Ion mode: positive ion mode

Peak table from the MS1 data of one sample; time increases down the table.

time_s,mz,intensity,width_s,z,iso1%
937,101.974,1.0e1,4,-,-
937,644.567,4.2e1,7,-,-
937,145.958,4.2e1,21,-,-
937,441.270,2.2e1,6,-,-
937,471.302,1.7e1,4,-,-
937,114.018,1.6e1,9,-,-
937,138.978,1.5e1,4,-,-
937,137.968,1.2e1,7,-,-
938,608.573,6.5e1,5,-,-
938,662.609,5.9e1,8,-,-
938,589.503,4.1e1,5,-,-
938,659.590,2.6e1,5,-,-
938,767.405,1.5e1,3,-,-
938,519.442,1.2e1,5,-,-
938,588.512,6.0e1,20,-,-
938,660.588,4.5e1,5,-,-
938,614.519,4.2e1,4,-,-
938,498.466,4.0e1,12,-,-
938,494.437,2.5e1,3,-,-
938,513.492,2.1e1,5,-,-
939,580.545,6.5e1,4,-,-
939,582.556,5.7e1,10,-,-
939,624.596,5.1e1,9,-,-
939,635.591,3.5e1,9,-,-
939,692.635,3.2e1,7,-,-
939,547.472,2.3e1,4,-,-
939,284.900,2.2e1,8,-,-
939,494.783,1.1e1,5,-,-
939,526.500,5.0e1,16,-,-
939,496.460,3.4e1,8,-,-
939,672.601,3.2e1,3,-,-
939,686.602,2.9e1,4,-,-
939,687.622,2.4e1,6,-,-
939,470.442,1.8e1,10,-,-
939,507.440,1.3e1,3,-,-
939,748.685,9.1e0,4,-,-
940,548.485,6.2e1,17,-,-
940,563.496,3.9e1,12,-,-
940,666.647,2.9e1,5,-,-
940,680.667,2.8e1,3,-,-
